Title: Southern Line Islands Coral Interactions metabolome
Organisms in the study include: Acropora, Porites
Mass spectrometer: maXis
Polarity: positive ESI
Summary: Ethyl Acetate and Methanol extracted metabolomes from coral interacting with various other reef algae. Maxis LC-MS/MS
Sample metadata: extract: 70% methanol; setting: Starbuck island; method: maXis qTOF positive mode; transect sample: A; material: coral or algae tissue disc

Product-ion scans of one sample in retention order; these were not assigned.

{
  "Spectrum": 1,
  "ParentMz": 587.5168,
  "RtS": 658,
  "mz": [585.381,585.494,278.180,529.475,193.084,526.480,543.327,404.205,190.125,500.490,167.102,315.188,457.324,499.440,433.737,554.373,557.339,243.956],
  "RelativeIntensity": [999,920,771,722,594,584,584,574,544,544,524,524,524,524,515,505,505,495]
}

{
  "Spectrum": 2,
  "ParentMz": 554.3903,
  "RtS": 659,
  "mz": [226.954,551.353,552.362,489.381,552.060,269.133,267.120,552.438,117.090,397.154,537.723,362.989,551.400,309.166,552.841,237.063,493.549,525.904],
  "RelativeIntensity": [999,857,664,604,529,447,403,388,380,373,373,365,365,350,343,335,335,335]
}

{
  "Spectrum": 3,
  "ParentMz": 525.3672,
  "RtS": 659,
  "mz": [523.307,522.563,522.582,523.552,523.248,137.143,522.385,296.206,473.424,459.237,523.599,507.496,125.108,193.087,226.948,421.080,253.140,144.981],
  "RelativeIntensity": [999,542,473,452,288,238,222,214,214,210,210,206,201,201,201,201,197,193]
}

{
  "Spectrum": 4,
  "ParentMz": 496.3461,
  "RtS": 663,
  "mz": [226.951,227.955,158.964,494.564,362.926,494.355,46.972,494.296,153.140,439.350,125.137,197.107,231.092,431.173,479.358,294.945,213.115,249.096],
  "RelativeIntensity": [999,151,147,122,110,96,87,82,75,69,66,66,65,65,65,63,59,59]
}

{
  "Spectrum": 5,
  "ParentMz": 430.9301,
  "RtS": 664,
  "mz": [158.964,123.038,429.331,429.258,429.307,226.944,295.107,193.084,111.079,371.222,339.746,115.072,141.122,376.267,387.233,228.124,402.790,173.108],
  "RelativeIntensity": [999,320,252,227,218,200,188,184,178,169,166,154,148,145,141,138,138,135]
}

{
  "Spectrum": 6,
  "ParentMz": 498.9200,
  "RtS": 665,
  "mz": [158.963,226.951,181.088,497.340,128.145,497.323,443.310,496.829,497.256,497.292,127.949,371.287,444.350,259.202,317.257,187.129,496.268,387.221],
  "RelativeIntensity": [999,671,282,277,236,229,221,209,207,199,114,114,112,109,109,107,107,105]
}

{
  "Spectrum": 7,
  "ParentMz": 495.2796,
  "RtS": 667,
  "mz": [158.965,226.950,493.303,90.975,363.194,407.328,351.156,385.179,111.079,396.214,344.166,277.148,371.786,492.331,273.042,290.106,192.073,459.249],
  "RelativeIntensity": [999,912,779,312,307,302,287,287,282,282,277,266,266,261,251,251,236,236]
}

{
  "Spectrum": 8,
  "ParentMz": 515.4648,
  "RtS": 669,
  "mz": [513.355,226.949,459.341,158.966,315.176,513.409,457.413,307.192,139.033,445.349,249.122,334.193,122.101,265.300,483.319,163.143,279.164,513.245],
  "RelativeIntensity": [999,583,551,511,503,503,424,416,399,399,391,391,383,383,383,375,375,368]
}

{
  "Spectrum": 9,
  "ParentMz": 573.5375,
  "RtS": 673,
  "mz": [571.510,302.213,371.222,570.463,571.426,570.867,231.025,179.109,419.178,198.046,436.206,183.148,505.354,392.920,300.130,359.150,361.281,457.383],
  "RelativeIntensity": [999,257,241,228,221,218,208,185,185,182,176,169,169,163,160,160,160,160]
}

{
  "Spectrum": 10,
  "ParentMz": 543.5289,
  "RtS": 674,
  "mz": [541.489,541.417,200.950,541.306,361.269,193.088,375.313,483.384,478.526,333.266,203.031,527.433,541.561,236.151,361.190,405.178,541.685,320.252],
  "RelativeIntensity": [999,539,502,404,347,328,324,324,277,272,263,263,263,249,244,244,244,239]
}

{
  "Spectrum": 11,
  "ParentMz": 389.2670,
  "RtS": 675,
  "mz": [387.228,219.133,194.089,239.947,179.122,160.979,347.167,358.235,311.203,218.883,287.165,289.131,317.222,108.083,203.103,267.115,291.124,302.207],
  "RelativeIntensity": [999,742,728,699,685,656,628,628,614,599,599,599,599,585,585,585,557,557]
}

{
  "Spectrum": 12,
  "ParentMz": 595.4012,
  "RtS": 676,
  "mz": [331.223,200.953,282.288,405.315,277.218,235.131,454.247,434.259,577.353,158.964,179.101,199.129,531.419,593.487,257.145,137.059,215.143,109.099],
  "RelativeIntensity": [999,967,934,934,918,886,886,854,854,838,838,838,838,838,822,805,805,789]
}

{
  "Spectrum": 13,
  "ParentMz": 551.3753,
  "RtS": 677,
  "mz": [254.282,282.315,549.357,549.346,240.095,174.123,240.265,361.202,548.348,549.265,137.136,265.113,255.300,395.447,118.096,209.983,295.190,332.195],
  "RelativeIntensity": [999,668,668,520,446,398,385,385,385,378,371,371,338,338,324,317,317,317]
}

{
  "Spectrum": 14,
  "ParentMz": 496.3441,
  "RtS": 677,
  "mz": [226.950,158.963,494.282,494.552,427.316,267.086,494.325,493.320,235.136,264.115,266.144,248.977,305.176,227.964,493.426,493.799,494.144,193.082],
  "RelativeIntensity": [999,234,97,95,75,65,63,60,56,56,53,52,52,49,49,49,49,48]
}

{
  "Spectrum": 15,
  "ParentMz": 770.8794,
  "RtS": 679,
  "mz": [226.951,362.925,430.918,767.684,294.935,767.558,158.962,498.894,268.949,768.730,270.309,194.056,767.629,369.074,227.956,242.946,361.924,501.460],
  "RelativeIntensity": [999,719,413,276,192,179,177,171,135,124,116,110,110,107,97,97,97,97]
}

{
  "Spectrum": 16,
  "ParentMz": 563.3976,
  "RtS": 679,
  "mz": [226.951,561.341,282.309,158.962,561.268,560.408,560.498,254.284,561.399,464.446,331.708,560.350,252.102,277.192,151.141,249.193,159.970,335.244],
  "RelativeIntensity": [999,184,162,159,115,114,107,106,102,97,94,94,84,83,81,81,80,80]
}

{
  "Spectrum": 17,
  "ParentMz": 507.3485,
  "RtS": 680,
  "mz": [505.331,504.508,441.354,435.245,505.832,301.170,451.180,445.327,135.113,222.118,262.231,380.229,141.114,186.900,219.097,275.137,497.296,164.079],
  "RelativeIntensity": [999,259,221,157,157,155,152,150,142,142,142,142,139,137,137,129,127,124]
}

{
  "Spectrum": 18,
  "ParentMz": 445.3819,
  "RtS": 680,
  "mz": [443.309,443.243,123.043,193.089,403.344,195.063,345.299,367.175,136.116,401.196,412.239,107.965,137.093,375.251,329.206,364.301,165.052,175.953],
  "RelativeIntensity": [999,796,504,504,439,423,423,423,390,390,374,366,366,366,358,358,349,349]
}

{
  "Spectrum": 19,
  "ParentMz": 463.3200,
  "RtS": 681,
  "mz": [461.255,123.039,364.290,461.317,460.319,461.263,445.261,142.064,461.777,179.005,138.074,328.219,249.188,353.185,125.025,141.053,367.162,373.225],
  "RelativeIntensity": [999,618,523,442,387,387,353,347,347,340,333,326,319,319,313,313,313,313]
}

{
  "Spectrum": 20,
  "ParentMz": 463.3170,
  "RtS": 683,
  "mz": [461.277,461.355,403.224,123.039,460.781,194.089,215.091,443.359,139.034,460.238,293.133,373.350,156.073,179.066,384.191,221.188,235.130,327.109],
  "RelativeIntensity": [999,864,692,653,605,576,567,538,519,519,500,480,471,471,471,461,461,461]
}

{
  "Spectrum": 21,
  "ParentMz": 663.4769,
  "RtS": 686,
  "mz": [551.326,495.265,607.384,608.393,226.951,552.331,553.337,661.542,607.503,473.108,661.481,197.193,553.254,496.268,609.402,438.288,153.054,338.884],
  "RelativeIntensity": [999,868,774,585,426,405,397,344,266,254,254,233,225,221,221,213,205,197]
}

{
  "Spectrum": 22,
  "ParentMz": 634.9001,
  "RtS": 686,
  "mz": [362.925,226.951,430.910,294.939,632.470,633.348,632.547,158.963,631.511,632.509,319.210,632.348,566.892,503.014,614.188,633.395,620.620,599.508],
  "RelativeIntensity": [999,896,329,217,155,143,128,122,122,120,105,102,100,97,97,93,88,87]
}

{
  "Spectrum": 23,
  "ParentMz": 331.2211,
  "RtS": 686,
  "mz": [240.267,137.096,95.081,299.204,215.101,241.280,120.068,227.119,128.950,254.065,235.097,140.102,329.185,135.007,246.737,217.079,263.126,311.158],
  "RelativeIntensity": [999,982,894,894,858,858,823,771,736,736,701,683,666,631,631,613,596,596]
}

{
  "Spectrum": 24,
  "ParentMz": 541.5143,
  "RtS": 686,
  "mz": [539.593,158.961,539.325,254.291,123.078,282.313,177.088,226.947,163.150,473.279,383.291,473.400,171.095,251.187,279.120,161.095,276.288,280.162],
  "RelativeIntensity": [999,919,829,681,670,624,613,613,602,602,568,556,545,545,545,511,511,511]
}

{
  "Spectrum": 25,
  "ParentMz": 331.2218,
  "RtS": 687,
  "mz": [329.195,274.176,132.079,186.134,147.003,157.113,215.066,259.154,273.144,181.933,198.125,298.110,219.101,233.087,240.277,319.224,98.063,178.082],
  "RelativeIntensity": [999,648,604,560,516,483,483,472,450,384,373,373,362,362,351,351,340,340]
}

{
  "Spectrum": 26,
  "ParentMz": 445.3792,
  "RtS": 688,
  "mz": [443.345,249.178,443.305,429.295,265.115,277.142,259.016,225.119,188.991,427.323,223.086,359.249,217.167,378.273,261.102,266.153,357.231,119.087],
  "RelativeIntensity": [999,523,505,429,393,358,329,311,306,306,294,294,282,282,270,270,270,264]
}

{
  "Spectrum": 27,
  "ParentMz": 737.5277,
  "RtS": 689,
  "mz": [226.952,430.915,735.477,735.600,410.789,500.907,563.415,533.318,158.961,362.920,703.105,360.921,563.311,289.093,466.270,242.924,364.142,391.280],
  "RelativeIntensity": [999,866,591,571,530,520,520,500,489,489,489,469,469,459,459,449,449,449]
}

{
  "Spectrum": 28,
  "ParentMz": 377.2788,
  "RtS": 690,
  "mz": [375.244,179.063,375.214,317.163,317.746,191.062,375.173,165.093,107.965,273.182,251.097,263.180,359.248,362.192,123.043,209.071,317.207,277.180],
  "RelativeIntensity": [999,515,515,394,394,363,356,348,340,340,333,333,333,333,325,325,303,295]
}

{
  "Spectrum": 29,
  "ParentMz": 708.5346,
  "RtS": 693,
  "mz": [663.439,664.458,607.391,663.471,551.328,362.920,226.951,552.339,608.392,665.459,583.541,367.010,227.964,339.194,443.362,123.038,352.896,403.319],
  "RelativeIntensity": [999,883,820,653,612,485,416,404,381,370,352,347,312,300,300,294,294,294]
}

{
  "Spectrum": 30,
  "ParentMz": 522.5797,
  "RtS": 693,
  "mz": [193.089,520.413,481.256,253.885,277.130,177.088,519.311,249.110,174.132,457.355,179.027,385.216,390.323,239.128,349.286,164.078,179.113,254.273],
  "RelativeIntensity": [999,954,938,923,893,863,847,802,772,742,726,726,726,711,711,681,681,681]
}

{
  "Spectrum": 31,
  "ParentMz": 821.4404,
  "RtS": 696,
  "mz": [685.443,686.444,687.437,161.109,158.971,475.329,427.054,298.978,242.132,354.888,290.084,156.133,639.437,157.096,193.198,349.204,525.254,561.337],
  "RelativeIntensity": [999,358,160,158,130,130,122,120,118,115,113,108,108,106,104,104,104,104]
}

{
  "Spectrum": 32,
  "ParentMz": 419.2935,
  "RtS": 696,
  "mz": [417.254,417.296,401.297,333.270,265.100,401.223,247.094,237.144,375.261,335.221,120.010,191.137,200.134,201.988,221.051,313.195,319.222,389.231],
  "RelativeIntensity": [999,660,434,428,303,291,274,268,268,262,250,244,244,244,244,244,244,244]
}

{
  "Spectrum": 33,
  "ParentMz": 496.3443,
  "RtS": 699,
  "mz": [226.952,158.965,494.307,493.305,293.125,494.564,193.200,397.233,349.305,461.282,211.140,249.143,125.041,227.112,361.288,294.934,361.160,183.065],
  "RelativeIntensity": [999,173,124,112,102,86,79,79,66,66,64,61,60,60,60,57,57,55]
}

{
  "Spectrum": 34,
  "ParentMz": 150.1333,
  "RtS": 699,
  "mz": [120.078,135.100,133.072,134.079,133.089,108.046,106.067,56.923,136.109,119.075,132.821,134.097,122.087,121.089,118.048,105.044,137.115,147.982],
  "RelativeIntensity": [999,990,745,639,464,456,421,403,394,386,368,350,333,324,289,272,272,219]
}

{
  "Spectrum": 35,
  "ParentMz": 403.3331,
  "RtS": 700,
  "mz": [401.274,331.212,345.205,343.262,237.109,263.131,193.084,341.171,385.203,263.181,401.186,221.118,206.196,305.179,315.162,124.079,175.044,181.075],
  "RelativeIntensity": [999,986,973,714,688,662,623,597,597,584,584,558,545,519,506,493,493,493]
}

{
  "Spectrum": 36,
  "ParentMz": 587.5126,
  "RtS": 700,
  "mz": [585.333,585.469,585.546,585.503,263.116,584.508,335.274,181.080,181.059,489.345,585.380,253.114,245.079,501.417,554.374,417.306,465.322,517.314],
  "RelativeIntensity": [999,868,835,720,622,614,483,442,434,434,434,426,409,401,401,393,393,393]
}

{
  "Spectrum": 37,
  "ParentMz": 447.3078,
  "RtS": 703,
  "mz": [445.330,445.276,445.363,158.963,429.257,123.043,445.234,175.036,387.245,377.229,165.096,357.211,331.172,333.120,430.258,277.143,273.164,427.279],
  "RelativeIntensity": [999,933,815,749,683,573,426,404,375,367,360,353,345,345,345,338,331,331]
}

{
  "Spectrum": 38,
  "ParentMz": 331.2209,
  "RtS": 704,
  "mz": [329.197,109.102,273.144,229.100,177.104,329.158,299.098,119.091,274.112,205.074,135.088,164.919,227.020,123.083,275.158,237.149,181.080,246.218],
  "RelativeIntensity": [999,701,609,584,545,545,532,493,493,480,467,467,467,454,441,389,350,156]
}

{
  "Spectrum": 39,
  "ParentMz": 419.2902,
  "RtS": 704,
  "mz": [417.254,417.300,193.084,401.301,331.161,263.194,291.163,289.107,362.167,401.170,237.134,268.200,223.168,111.115,123.044,176.040,221.109,363.251],
  "RelativeIntensity": [999,913,578,492,442,435,385,328,321,321,314,314,307,300,300,300,300,300]
}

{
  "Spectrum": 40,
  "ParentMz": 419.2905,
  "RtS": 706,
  "mz": [417.253,417.283,289.219,139.036,291.148,417.290,200.103,245.145,307.154,281.143,373.200,359.207,363.182,355.247,108.017,202.945,236.130,191.076],
  "RelativeIntensity": [999,882,853,808,764,764,750,750,720,705,691,661,661,647,632,632,632,617]
}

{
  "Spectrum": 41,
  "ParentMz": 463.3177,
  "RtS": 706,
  "mz": [461.359,461.280,461.316,107.969,331.256,443.352,121.060,233.118,277.165,336.168,403.378,223.058,283.118,307.149,166.092,363.286,333.193,123.044],
  "RelativeIntensity": [999,735,625,415,397,370,333,292,283,255,251,246,233,233,228,228,224,219]
}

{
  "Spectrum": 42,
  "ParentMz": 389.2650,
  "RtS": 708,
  "mz": [319.218,387.234,125.094,251.122,153.053,387.207,179.004,241.165,291.160,342.761,215.074,327.220,331.323,387.141,137.093,344.748,121.062,123.109],
  "RelativeIntensity": [999,970,837,808,793,793,720,705,705,676,661,661,647,647,632,632,617,617]
}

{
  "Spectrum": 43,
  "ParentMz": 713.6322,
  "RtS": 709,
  "mz": [713.623,711.623,158.969,711.571,583.075,395.191,362.927,226.951,710.477,711.677,99.083,256.726,710.633,325.063,417.250,511.326,542.930,647.525],
  "RelativeIntensity": [999,942,518,468,386,373,367,354,354,354,348,335,329,316,316,310,310,310]
}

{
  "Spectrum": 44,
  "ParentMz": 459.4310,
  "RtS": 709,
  "mz": [457.340,237.130,99.041,153.053,245.072,121.995,335.156,314.200,165.080,172.114,235.133,387.313,432.273,321.125,153.016,243.837,389.226,144.975],
  "RelativeIntensity": [999,529,519,509,490,470,460,441,431,431,431,431,431,421,411,411,411,402]
}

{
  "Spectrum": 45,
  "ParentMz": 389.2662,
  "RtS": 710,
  "mz": [387.240,247.111,335.222,169.083,178.984,332.992,319.142,119.082,315.162,184.887,255.059,161.057,201.848,123.043,202.856,231.182,255.110,331.175],
  "RelativeIntensity": [999,611,599,588,552,552,541,529,529,517,517,506,506,494,494,494,494,494]
}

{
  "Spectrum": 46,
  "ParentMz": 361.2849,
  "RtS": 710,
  "mz": [158.960,157.998,188.985,226.947,235.091,268.297,121.100,249.178,327.188,203.026,302.168,231.125,303.110,303.134,327.113,223.099,277.184,227.022],
  "RelativeIntensity": [999,645,634,569,505,494,473,473,462,440,440,430,430,430,430,419,419,408]
}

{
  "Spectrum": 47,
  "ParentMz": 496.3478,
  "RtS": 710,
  "mz": [226.949,158.964,493.297,494.552,227.957,362.917,249.108,431.359,139.079,193.125,157.143,193.081,344.217,493.242,373.095,493.509,430.331,123.039],
  "RelativeIntensity": [999,387,198,137,117,116,114,103,100,96,95,95,95,95,91,89,88,86]
}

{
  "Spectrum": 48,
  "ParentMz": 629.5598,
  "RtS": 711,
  "mz": [627.606,226.953,627.562,459.343,627.471,559.369,419.349,563.302,627.413,544.528,253.006,209.988,559.268,626.365,307.296,440.845,165.090,218.917],
  "RelativeIntensity": [999,862,590,480,480,404,377,366,355,328,295,289,289,289,279,279,273,273]
}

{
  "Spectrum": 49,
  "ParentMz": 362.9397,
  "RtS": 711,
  "mz": [361.229,361.270,158.964,361.160,226.949,279.117,90.980,291.233,346.219,75.043,182.035,251.124,347.219,240.194,205.174,229.107,190.985,305.167],
  "RelativeIntensity": [999,929,579,425,386,199,179,179,179,148,145,145,143,140,137,137,129,129]
}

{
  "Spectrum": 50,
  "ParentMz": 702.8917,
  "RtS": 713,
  "mz": [430.916,362.928,226.951,498.896,430.978,566.885,431.917,699.983,294.933,699.549,700.638,699.645,700.576,699.587,305.202,699.566,206.118,515.482],
  "RelativeIntensity": [999,511,373,193,178,178,159,151,142,140,131,129,127,125,121,117,115,112]
}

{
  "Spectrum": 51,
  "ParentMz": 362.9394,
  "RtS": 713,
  "mz": [361.269,158.964,361.230,249.179,226.949,305.206,361.185,360.173,261.031,221.188,292.225,237.115,305.137,193.087,207.135,164.082,230.197,179.061],
  "RelativeIntensity": [999,546,351,174,156,142,137,131,113,109,105,103,98,96,96,94,94,92]
}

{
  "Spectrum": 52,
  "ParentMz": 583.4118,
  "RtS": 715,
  "mz": [226.952,580.641,581.645,308.996,282.319,581.365,243.940,492.546,242.926,581.346,254.287,438.274,235.127,297.169,526.579,123.083,389.338,281.135],
  "RelativeIntensity": [999,437,340,332,316,312,308,289,281,230,219,215,199,195,195,191,191,187]
}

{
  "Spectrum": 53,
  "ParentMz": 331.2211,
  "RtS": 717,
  "mz": [263.126,329.193,101.062,113.030,177.104,161.057,271.164,231.135,240.286,291.151,111.079,240.166,110.099,301.170,119.084,273.151,288.120,294.776],
  "RelativeIntensity": [999,828,812,812,780,702,687,656,656,656,640,640,609,609,593,562,546,500]
}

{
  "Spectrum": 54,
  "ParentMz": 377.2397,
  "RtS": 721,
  "mz": [375.246,261.151,375.306,238.119,207.131,233.117,348.039,223.096,191.067,123.042,292.161,319.192,173.022,159.118,247.130,179.104,226.944,233.084],
  "RelativeIntensity": [999,417,354,331,314,303,291,285,280,274,268,268,251,234,228,223,223,223]
}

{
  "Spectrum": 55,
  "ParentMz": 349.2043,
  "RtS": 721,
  "mz": [347.206,347.185,197.095,283.104,123.041,231.086,176.109,347.257,124.083,213.109,237.143,287.120,289.154,334.167,291.149,189.040,262.251,177.090],
  "RelativeIntensity": [999,802,627,627,581,523,500,488,476,465,465,465,465,442,430,418,418,395]
}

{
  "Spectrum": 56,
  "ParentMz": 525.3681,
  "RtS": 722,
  "mz": [522.554,523.600,523.254,523.350,226.950,523.293,254.285,223.123,481.234,489.428,386.978,282.312,318.932,522.260,163.145,195.094,455.266,277.102],
  "RelativeIntensity": [999,726,530,484,376,376,288,268,268,257,252,247,242,242,237,237,237,227]
}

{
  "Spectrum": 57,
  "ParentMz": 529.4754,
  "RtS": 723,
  "mz": [527.410,527.441,317.206,526.344,527.336,226.955,526.432,252.238,228.895,217.082,247.146,455.313,155.104,471.375,189.081,289.144,476.330,150.103],
  "RelativeIntensity": [999,758,653,637,572,540,532,435,395,379,379,379,371,371,363,363,363,355]
}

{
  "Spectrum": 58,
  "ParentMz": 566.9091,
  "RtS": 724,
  "mz": [226.950,158.962,565.375,282.314,564.380,563.376,564.595,227.954,240.272,564.462,284.293,249.154,478.537,510.554,565.245,195.102,167.104,292.096],
  "RelativeIntensity": [999,270,109,102,88,62,57,52,50,39,38,36,36,36,36,34,33,32]
}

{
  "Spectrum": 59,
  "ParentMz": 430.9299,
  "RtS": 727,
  "mz": [158.964,226.950,429.291,261.142,374.305,159.965,363.187,387.239,345.198,371.184,429.325,249.131,327.005,343.240,168.106,295.155,235.130,287.151],
  "RelativeIntensity": [999,202,150,134,132,117,116,101,91,91,89,88,88,88,86,86,84,83]
}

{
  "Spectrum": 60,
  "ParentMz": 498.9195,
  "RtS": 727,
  "mz": [158.965,226.953,496.327,496.826,227.953,159.968,496.263,161.135,496.521,218.930,373.307,148.081,278.190,286.217,90.009,440.248,497.332,497.321],
  "RelativeIntensity": [999,598,243,163,147,145,122,120,116,114,110,106,104,104,102,100,100,98]
}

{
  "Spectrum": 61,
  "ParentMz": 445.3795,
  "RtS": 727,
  "mz": [387.217,49.059,126.976,389.233,429.316,155.104,158.963,215.150,237.152,387.179,429.284,167.065,235.133,389.205,443.336,255.173,385.262,387.285],
  "RelativeIntensity": [999,831,774,760,732,703,675,661,661,647,647,633,633,633,633,619,619,619]
}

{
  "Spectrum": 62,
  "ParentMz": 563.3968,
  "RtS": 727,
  "mz": [226.951,158.964,282.315,561.356,296.333,429.259,473.393,478.525,533.342,323.226,560.363,362.925,389.233,240.267,506.321,560.575,533.834,173.132],
  "RelativeIntensity": [999,675,408,269,150,127,115,110,107,96,95,90,90,88,88,86,84,83]
}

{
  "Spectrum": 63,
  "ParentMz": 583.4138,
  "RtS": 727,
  "mz": [580.635,254.284,242.923,282.312,581.362,226.947,283.319,274.995,158.966,310.908,149.134,253.127,331.201,273.140,581.523,549.080,471.110,581.635],
  "RelativeIntensity": [999,521,511,507,440,431,407,322,308,308,265,246,246,241,241,237,227,227]
}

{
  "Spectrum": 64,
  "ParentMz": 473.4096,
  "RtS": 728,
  "mz": [471.336,172.118,413.270,471.307,417.314,116.055,471.384,317.175,269.077,459.322,405.294,165.088,242.032,361.194,135.000,177.910,403.161,103.919],
  "RelativeIntensity": [999,792,720,711,612,603,576,549,540,495,486,468,450,450,432,432,432,423]
}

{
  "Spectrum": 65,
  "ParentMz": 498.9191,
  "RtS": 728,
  "mz": [158.964,226.952,496.327,496.821,497.312,371.241,185.054,90.977,410.858,372.300,245.082,345.240,415.170,291.127,167.070,178.095,382.402,137.056],
  "RelativeIntensity": [999,950,523,179,168,148,145,142,137,135,129,129,127,124,122,119,119,116]
}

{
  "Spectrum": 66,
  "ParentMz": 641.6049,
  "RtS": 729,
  "mz": [639.540,639.404,639.456,639.575,520.585,607.358,447.310,242.926,378.102,158.965,136.051,571.472,349.205,415.255,544.420,169.042,259.156,293.154],
  "RelativeIntensity": [999,682,380,338,317,302,291,276,276,271,265,265,260,260,260,245,245,245]
}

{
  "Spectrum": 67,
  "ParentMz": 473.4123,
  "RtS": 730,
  "mz": [413.344,471.324,471.388,116.050,172.111,417.264,319.142,373.203,251.120,135.003,359.305,387.333,471.112,259.051,302.130,263.083,174.112,359.022],
  "RelativeIntensity": [999,719,541,452,426,401,356,350,344,337,337,337,337,331,331,318,305,305]
}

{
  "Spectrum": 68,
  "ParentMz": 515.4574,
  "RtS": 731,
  "mz": [226.956,513.357,313.221,263.193,513.388,401.333,178.997,175.952,203.032,461.333,253.091,345.285,467.294,446.206,513.486,231.061,445.217,415.290],
  "RelativeIntensity": [999,720,660,618,584,517,483,466,449,449,432,432,432,423,423,415,415,407]
}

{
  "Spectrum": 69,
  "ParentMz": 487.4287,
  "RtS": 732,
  "mz": [485.394,485.254,485.309,443.356,161.130,198.080,123.039,173.079,423.289,200.248,333.211,431.349,155.114,279.153,335.182,446.391,401.309,158.966],
  "RelativeIntensity": [999,569,506,458,375,375,368,368,368,361,361,347,340,340,333,333,326,319]
}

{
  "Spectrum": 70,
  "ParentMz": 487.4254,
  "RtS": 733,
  "mz": [485.403,469.278,401.298,317.213,429.337,107.869,419.891,147.082,343.235,158.967,263.124,374.434,422.292,205.033,357.206,427.345,485.340,176.079],
  "RelativeIntensity": [999,889,867,845,779,626,626,593,593,571,560,560,560,549,549,549,538,527]
}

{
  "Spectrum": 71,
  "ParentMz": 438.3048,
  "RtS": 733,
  "mz": [436.248,269.001,435.362,334.155,302.171,404.320,247.123,369.197,436.388,158.964,218.123,404.252,435.259,190.883,291.086,435.225,205.084,119.080],
  "RelativeIntensity": [999,967,903,822,790,790,758,758,758,742,742,742,742,725,725,725,709,677]
}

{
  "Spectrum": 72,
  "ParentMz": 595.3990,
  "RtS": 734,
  "mz": [593.349,226.946,593.393,277.182,466.313,538.583,282.321,198.122,506.566,464.528,466.549,159.962,167.181,296.154,403.196,499.438,593.575,196.098],
  "RelativeIntensity": [999,842,712,582,504,504,495,452,443,426,417,408,408,400,391,391,391,382]
}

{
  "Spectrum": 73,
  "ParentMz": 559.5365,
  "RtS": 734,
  "mz": [557.481,557.425,226.954,557.352,489.318,500.362,491.296,158.962,276.177,233.086,555.885,220.000,306.212,317.082,415.311,305.102,347.235,557.599],
  "RelativeIntensity": [999,714,614,569,424,391,357,318,301,290,290,285,285,285,285,279,279,279]
}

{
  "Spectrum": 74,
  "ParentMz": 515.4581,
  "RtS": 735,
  "mz": [513.394,513.328,226.947,263.154,291.239,513.782,513.466,512.321,513.279,513.813,230.895,254.191,106.947,251.242,331.222,377.158,251.081,353.222],
  "RelativeIntensity": [999,771,552,526,508,508,491,473,465,465,447,447,438,438,438,438,430,430]
}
